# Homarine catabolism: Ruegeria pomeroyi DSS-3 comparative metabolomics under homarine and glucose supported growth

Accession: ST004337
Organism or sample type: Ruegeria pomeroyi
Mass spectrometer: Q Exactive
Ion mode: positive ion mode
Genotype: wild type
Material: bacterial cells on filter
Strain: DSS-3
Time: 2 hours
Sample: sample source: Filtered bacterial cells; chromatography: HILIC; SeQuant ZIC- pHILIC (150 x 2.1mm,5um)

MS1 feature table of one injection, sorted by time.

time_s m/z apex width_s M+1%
1297 179.0353 1.4e5 4 -
1297 272.1427 1.2e5 4 -
1297 69.0455 1.0e5 4 -
1297 103.0870 9.9e4 4 -
1297 102.0666 8.9e4 4 -
1297 89.0715 7.2e4 4 -
1297 181.0326 6.1e4 5 -
1297 126.1028 5.3e4 4 -
1297 117.1025 5.2e4 5 -
1297 117.0662 5.2e4 4 -
1297 76.0764 5.1e4 5 -
1297 100.0874 5.1e4 4 -
1297 115.0869 5.0e4 5 -
1297 104.1074 4.6e4 10 -
1297 100.0510 4.4e4 4 -
1297 89.0351 4.3e4 5 -
1297 111.0920 4.1e4 4 -
1297 162.0087 3.6e4 5 -
1297 180.1091 2.4e4 9 -
1297 99.0922 2.3e4 12 -
1297 132.0769 1.9e4 15 -
1297 153.9575 1.9e4 6 -
1297 145.0972 1.8e4 8 -
1297 137.0710 1.7e4 57 -
1302 123.0555 1.1e5 9 -
1302 118.1229 3.9e4 215 -
1311 218.9364 1.7e4 67 -
1313 112.0621 4.5e4 16 -
1314 224.0998 1.8e4 141 -
1319 119.0830 1.7e4 14 -
1322 60.0582 2.1e5 13 -
1328 62.9825 1.3e5 436 -
1329 234.9178 2.1e4 87 -
1330 60.0582 1.9e5 5 -
1331 315.9203 1.6e4 39 -
1332 88.0763 1.2e5 77 -
1334 62.0608 2.2e5 30 -
1334 60.0674 3.4e4 56 -
1336 73.0404 1.2e5 168 -
1337 178.0580 1.9e4 85 -
1342 140.0818 5.8e4 101 -
1342 119.0830 1.6e4 23 -
1342 224.9791 1.7e4 137 -
1343 60.0582 2.0e5 20 -
1350 168.9461 3.4e4 154 -
1357 226.1802 2.7e4 675 -
1358 140.9590 1.8e4 10 -
1361 60.0673 3.4e4 9 -
1368 62.0608 2.1e5 141 -
1369 60.0582 2.0e5 99 -
1370 60.0674 3.5e4 20 -
1373 73.0404 1.5e5 31 -
1373 375.9374 3.8e4 91 -
1374 280.9837 2.5e4 76 -
1376 278.9949 1.7e4 227 -
1377 74.0607 1.9e5 95 -
1379 164.9300 3.8e4 62 -
1380 418.8931 2.9e4 64 -
1380 438.8415 1.7e4 23 -
1382 370.9820 2.2e4 95 -
1383 203.9557 1.1e5 236 -
1383 256.9835 2.7e4 23 -
1383 216.0951 2.4e4 33 -
1384 60.0673 2.9e4 4 -
1385 119.0398 1.1e5 25 -
1386 136.9499 7.4e4 106 -
1386 303.9029 1.7e4 39 -
1387 181.0308 2.9e4 50 -
1387 296.9261 2.6e4 40 -
1387 140.9715 2.3e4 34 -
1387 219.9295 2.2e4 47 -
1387 277.9242 2.1e4 54 -
1387 300.9232 1.6e4 13 -
1388 195.9742 7.3e4 137 -
1388 261.9462 4.9e4 47 -
1388 188.9416 1.9e4 75 -
1388 197.9719 1.6e4 23 -
1389 137.9839 2.1e5 214 -
1389 161.9988 2.7e4 53 -
1390 125.0381 1.5e5 92 -
1390 122.0065 1.4e5 223 -
1390 60.0673 3.5e4 9 -
1390 215.9735 2.2e4 25 -
1390 218.9488 2.0e4 19 -
1391 304.9369 6.5e4 101 -
1392 217.9501 4.9e4 60 -
1392 237.0009 2.9e4 50 -
1392 328.9779 1.7e4 12 -
1392 187.9448 1.6e4 53 -
1392 219.9709 1.6e4 25 -
1393 219.9829 3.1e4 46 -
1394 283.9539 1.9e4 30 -
1394 196.9752 1.7e4 8 -
1395 197.0086 1.3e5 130 14
1395 186.9441 1.1e5 195 -
1395 212.9860 5.3e4 74 -
1396 197.0169 7.7e4 91 -
1396 112.0621 7.5e4 17 -
1396 223.9546 2.6e4 53 -
1396 107.0608 1.9e4 10 -
